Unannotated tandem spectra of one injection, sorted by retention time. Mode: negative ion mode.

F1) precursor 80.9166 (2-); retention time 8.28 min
Dominant, > 50 %: [80.917]
Minor, ≤ 15 %: [80.965]

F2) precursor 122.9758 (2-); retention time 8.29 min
Dominant, > 50 %: [122.976; 79.957]
Intermediate, 15–50 %: [94.981]
Minor, ≤ 15 %: [64.970]

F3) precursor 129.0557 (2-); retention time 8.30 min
Dominant, > 50 %: [85.029]
Intermediate, 15–50 %: [129.056]

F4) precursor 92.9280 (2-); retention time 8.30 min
Dominant, > 50 %: [92.928]
Minor, ≤ 15 %: [93.034]

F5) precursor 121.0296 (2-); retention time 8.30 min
Dominant, > 50 %: [121.030]
Minor, ≤ 15 %: [92.027]

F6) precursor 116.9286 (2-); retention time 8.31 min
Dominant, > 50 %: [116.929]
Intermediate, 15–50 %: [59.013]
Minor, ≤ 15 %: [99.926; 73.029; 71.050]

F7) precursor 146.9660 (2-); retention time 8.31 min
Dominant, > 50 %: [61.988]
Minor, ≤ 15 %: [146.966]

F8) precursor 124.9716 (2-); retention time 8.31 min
Dominant, > 50 %: [124.972; 81.953]
Intermediate, 15–50 %: [96.977]
Minor, ≤ 15 %: [96.993; 96.985; 79.957; 94.981; 66.966; 97.030; 80.981; 131.433]

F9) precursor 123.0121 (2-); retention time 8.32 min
Dominant, > 50 %: [79.957; 94.981]
Intermediate, 15–50 %: [123.012]
Minor, ≤ 15 %: [64.970]

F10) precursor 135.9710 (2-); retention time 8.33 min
Dominant, > 50 %: [135.971]
Minor, ≤ 15 %: [80.965; 109.942; 105.960; 79.957; 108.046; 92.050]

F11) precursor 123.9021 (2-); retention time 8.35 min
Dominant, > 50 %: [123.902]
Minor, ≤ 15 %: [79.957; 95.984; 94.981; 80.956; 95.980]

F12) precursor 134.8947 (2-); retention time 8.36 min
Dominant, > 50 %: [134.895]
Minor, ≤ 15 %: [99.926]

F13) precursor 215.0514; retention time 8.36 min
Dominant, > 50 %: [215.052]
Minor, ≤ 15 %: [153.092]

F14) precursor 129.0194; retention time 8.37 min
Dominant, > 50 %: [85.029]
Minor, ≤ 15 %: [129.019]

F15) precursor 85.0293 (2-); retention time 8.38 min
Dominant, > 50 %: [85.029]
Minor, ≤ 15 %: [61.501]

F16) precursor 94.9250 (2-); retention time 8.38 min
Dominant, > 50 %: [94.925]
Intermediate, 15–50 %: [79.957]
Minor, ≤ 15 %: [67.030]

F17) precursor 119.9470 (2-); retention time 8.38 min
Dominant, > 50 %: [61.988]
Minor, ≤ 15 %: [92.050; 119.947; 79.957]

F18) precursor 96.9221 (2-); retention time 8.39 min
Dominant, > 50 %: [96.922]
Minor, ≤ 15 %: [81.953; 55.018; 89.392; 109.169; 98.562; 75.542; 102.478; 93.606; 86.308; 51.078; 85.867; 85.381; 65.061; 61.082; 50.706; 51.513]

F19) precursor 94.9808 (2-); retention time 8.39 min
Dominant, > 50 %: [94.981]
Intermediate, 15–50 %: [79.957]
Minor, ≤ 15 %: [67.030]

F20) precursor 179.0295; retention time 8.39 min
Dominant, > 50 %: [135.045]
Intermediate, 15–50 %: [151.076; 170.129; 53.966; 51.064]

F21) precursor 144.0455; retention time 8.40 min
Dominant, > 50 %: [144.046]
Minor, ≤ 15 %: [111.932]

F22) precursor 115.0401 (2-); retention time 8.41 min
Dominant, > 50 %: [115.040]
Intermediate, 15–50 %: [71.050; 69.034; 71.013]
Minor, ≤ 15 %: [113.025]

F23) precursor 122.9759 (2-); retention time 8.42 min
Dominant, > 50 %: [122.976; 79.957]
Intermediate, 15–50 %: [94.981]
Minor, ≤ 15 %: [64.970]

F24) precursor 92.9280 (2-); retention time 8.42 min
Dominant, > 50 %: [92.928]
Minor, ≤ 15 %: [93.034]

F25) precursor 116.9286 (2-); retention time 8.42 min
Dominant, > 50 %: [59.013; 116.929]
Minor, ≤ 15 %: [99.926; 73.029]

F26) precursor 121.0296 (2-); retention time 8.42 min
Dominant, > 50 %: [121.030]
Minor, ≤ 15 %: [92.027; 61.988]

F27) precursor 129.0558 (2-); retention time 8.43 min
Dominant, > 50 %: [85.029]
Minor, ≤ 15 %: [129.056]

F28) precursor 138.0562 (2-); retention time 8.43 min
Dominant, > 50 %: [138.056]
Intermediate, 15–50 %: [123.033]
Minor, ≤ 15 %: [108.046; 111.937; 120.960; 79.957; 94.030; 120.046; 94.038; 108.022]

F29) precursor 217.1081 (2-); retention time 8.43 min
Dominant, > 50 %: [137.025]
Intermediate, 15–50 %: [217.108; 85.066]
Minor, ≤ 15 %: [93.034; 95.087; 59.013; 57.034; 96.960; 72.009; 139.113]

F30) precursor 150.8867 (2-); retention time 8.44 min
Dominant, > 50 %: [92.928]
Minor, ≤ 15 %: [80.965]

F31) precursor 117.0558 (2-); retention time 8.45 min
Dominant, > 50 %: [59.013]
Intermediate, 15–50 %: [117.056]
Minor, ≤ 15 %: [99.926; 73.029]

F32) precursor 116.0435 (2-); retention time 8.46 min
Dominant, > 50 %: [116.044]
Intermediate, 15–50 %: [72.053; 70.038]
Minor, ≤ 15 %: [98.025; 72.017; 71.050; 72.045; 99.926; 71.013; 91.634; 59.013; 114.028; 69.034; 125.716; 99.009; 96.640; 108.773; 86.027; 77.998; 94.185; 53.491; 90.745; 89.676; 65.877; 52.997; 52.675; 69.333]

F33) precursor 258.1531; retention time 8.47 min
Dominant, > 50 %: [186.125]
Intermediate, 15–50 %: [223.857; 250.861; 217.112; 170.046; 200.071; 216.154; 201.091; 251.207; 241.010]
Minor, ≤ 15 %: [70.938; 99.045; 57.924]

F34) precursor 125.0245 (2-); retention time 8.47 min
Dominant, > 50 %: [125.025]
Minor, ≤ 15 %: [81.953; 96.977; 55.018; 97.030; 81.034; 96.993; 96.985; 79.957; 72.597]

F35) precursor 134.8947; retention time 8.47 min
Dominant, > 50 %: [134.895]
Minor, ≤ 15 %: [99.926; 92.025]

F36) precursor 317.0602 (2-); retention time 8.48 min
Dominant, > 50 %: [126.002]
Intermediate, 15–50 %: [102.002]
Minor, ≤ 15 %: [182.016; 57.975; 56.980; 273.070; 239.082; 185.072; 138.997; 118.066; 197.072]

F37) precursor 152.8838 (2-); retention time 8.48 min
Dominant, > 50 %: [94.925]
Intermediate, 15–50 %: [92.928; 94.981]

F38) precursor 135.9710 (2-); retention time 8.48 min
Dominant, > 50 %: [135.971]
Minor, ≤ 15 %: [109.942; 80.965; 105.960; 79.957; 108.046; 92.051; 94.080]

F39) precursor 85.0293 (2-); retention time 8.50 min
Dominant, > 50 %: [85.029]
Minor, ≤ 15 %: [84.951]

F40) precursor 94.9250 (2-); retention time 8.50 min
Dominant, > 50 %: [94.925]
Intermediate, 15–50 %: [79.957]
Minor, ≤ 15 %: [67.030]

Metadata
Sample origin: Mus musculus
Mass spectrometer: Thermo Exactive Plus Orbitrap
Sample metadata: time: 9 h; material: bone marrow-derived macrophages; method: HILIC, negative mode; genotype: wild type; treatment: cystine starvation plus LPS; chromatography: HILIC; XBridge BEH Amide (150 x 2.1mm, 2.5um)
Title: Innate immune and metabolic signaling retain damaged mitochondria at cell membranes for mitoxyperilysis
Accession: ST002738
